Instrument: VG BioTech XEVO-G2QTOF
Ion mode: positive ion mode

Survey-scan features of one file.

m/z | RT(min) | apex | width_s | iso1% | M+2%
470.168 | 2.11 | 7.4e2 | 684 | - | -
570.306 | 2.11 | 7.2e1 | 280 | - | -
127.075 | 2.63 | 1.7e2 | 218 | - | -
158.961 | 3.15 | 6.0e2 | 187 | - | -
1165.445 | 3.15 | 5.0e2 | 498 | - | -
347.196 | 3.15 | 1.2e2 | 249 | - | -
224.997 | 3.15 | 1.0e2 | 218 | - | -
306.105 | 3.66 | 2.6e2 | 373 | - | -
556.385 | 3.66 | 2.5e2 | 342 | - | -
442.175 | 3.66 | 2.4e2 | 342 | - | -
171.150 | 4.18 | 6.2e2 | 684 | - | -
603.270 | 4.18 | 2.5e2 | 280 | - | -
228.573 | 4.18 | 2.2e2 | 249 | - | -
206.098 | 4.18 | 2.0e2 | 249 | - | -
448.219 | 4.18 | 1.0e2 | 249 | - | -
503.151 | 4.70 | 6.3e2 | 529 | - | -
198.012 | 4.70 | 2.6e2 | 93 | - | -
98.513 | 4.70 | 2.5e2 | 124 | - | -
136.082 | 4.70 | 2.4e2 | 187 | - | -
669.352 | 4.70 | 2.1e2 | 342 | 67 | -
281.174 | 4.70 | 2.0e2 | 124 | - | -
556.476 | 4.70 | 1.7e2 | 498 | - | -
171.158 | 4.70 | 1.5e2 | 436 | - | -
127.041 | 4.70 | 1.5e2 | 218 | - | -
493.248 | 5.22 | 4.5e2 | 342 | - | -
555.775 | 5.22 | 1.6e2 | 342 | - | -
160.080 | 5.22 | 1.3e2 | 218 | - | -
618.699 | 5.22 | 9.2e1 | 249 | - | -
152.995 | 5.22 | 8.4e1 | 280 | - | -
137.968 | 5.74 | 3.9e2 | 156 | - | -
102.128 | 5.74 | 3.4e2 | 373 | - | -
453.120 | 5.74 | 1.7e2 | 218 | - | -
179.999 | 5.74 | 1.4e2 | 156 | - | -
595.221 | 5.74 | 1.3e2 | 280 | - | -
609.190 | 6.26 | 1.1e3 | 280 | - | -
110.021 | 6.26 | 8.7e2 | 342 | - | -
178.109 | 6.26 | 3.9e2 | 373 | - | -
651.216 | 6.26 | 2.2e2 | 187 | 61 | -
602.203 | 6.26 | 1.0e2 | 218 | - | -
89.508 | 6.78 | 4.8e2 | 249 | - | -
282.601 | 6.78 | 4.6e2 | 342 | - | -
1139.542 | 6.78 | 1.8e2 | 280 | - | -
154.991 | 7.29 | 9.8e2 | 684 | - | -
1150.491 | 7.29 | 2.5e2 | 249 | - | -
204.968 | 7.29 | 1.7e2 | 187 | - | -
130.033 | 7.29 | 1.4e2 | 404 | - | -
339.350 | 7.29 | 1.3e2 | 218 | - | -
116.070 | 7.29 | 1.0e2 | 342 | - | -
137.099 | 7.29 | 1.0e2 | 280 | - | -
395.223 | 7.29 | 8.8e1 | 311 | - | -
279.098 | 7.81 | 1.1e3 | 249 | - | -
481.153 | 7.81 | 3.9e2 | 187 | - | -
1165.500 | 7.81 | 3.5e2 | 249 | - | -
338.338 | 7.81 | 2.9e2 | 218 | - | -
512.280 | 7.81 | 2.5e2 | 342 | - | -
170.097 | 7.81 | 2.4e2 | 311 | - | -
556.396 | 7.81 | 2.3e2 | 342 | - | -
560.309 | 8.33 | 3.0e2 | 249 | - | -
102.091 | 8.33 | 2.3e2 | 249 | - | -
199.178 | 8.33 | 1.6e2 | 249 | - | -
644.652 | 8.33 | 1.4e2 | 404 | - | -
594.225 | 8.85 | 8.2e2 | 404 | - | -
90.508 | 8.85 | 5.6e2 | 311 | - | -
111.522 | 8.85 | 4.2e2 | 187 | - | -
594.251 | 8.85 | 3.6e2 | 187 | - | -
200.997 | 8.85 | 1.8e2 | 156 | - | -
557.385 | 8.85 | 1.3e2 | 280 | - | -
337.194 | 9.37 | 1.3e3 | 187 | - | -
149.028 | 9.37 | 4.5e2 | 218 | - | -
158.006 | 9.37 | 3.6e2 | 342 | - | -
139.987 | 9.37 | 3.3e2 | 436 | - | -
114.091 | 9.37 | 2.9e2 | 156 | - | -
613.195 | 9.37 | 2.0e2 | 280 | - | -
91.507 | 9.37 | 1.9e2 | 218 | - | -
562.329 | 9.37 | 1.6e2 | 249 | - | -
262.076 | 9.37 | 1.4e2 | 249 | - | -
86.098 | 9.37 | 9.2e1 | 187 | - | -
111.021 | 9.89 | 3.2e3 | 342 | - | -
112.019 | 9.89 | 1.4e3 | 280 | - | -
481.134 | 9.89 | 4.8e2 | 311 | - | -
165.987 | 9.89 | 3.5e2 | 280 | - | -
112.518 | 9.89 | 1.7e2 | 342 | - | -
1161.467 | 9.89 | 9.6e1 | 249 | - | -
169.978 | 10.41 | 7.8e2 | 467 | - | -
601.282 | 10.41 | 6.9e2 | 280 | - | -
298.117 | 10.41 | 3.6e2 | 156 | - | -
1200.420 | 10.41 | 1.5e2 | 249 | - | -
168.001 | 10.41 | 1.3e2 | 373 | - | -
556.541 | 10.41 | 9.1e1 | 342 | - | -
602.278 | 10.92 | 5.0e2 | 249 | - | -
1168.483 | 10.92 | 2.9e2 | 622 | - | -
109.521 | 10.92 | 1.8e2 | 342 | - | -
1133.568 | 10.92 | 1.7e2 | 249 | - | -
603.263 | 10.92 | 1.6e2 | 187 | - | -
163.990 | 11.44 | 7.5e2 | 249 | - | -
195.997 | 11.44 | 4.0e2 | 311 | - | -
116.074 | 11.44 | 1.2e2 | 467 | - | -
224.991 | 11.44 | 1.1e2 | 342 | - | -
556.450 | 11.44 | 1.1e2 | 187 | - | -
1206.459 | 11.44 | 1.0e2 | 467 | - | -
602.211 | 11.44 | 8.2e1 | 124 | - | -
178.992 | 11.96 | 9.2e2 | 218 | - | -
556.375 | 12.48 | 2.2e2 | 373 | - | -
199.995 | 12.48 | 2.0e2 | 467 | - | -
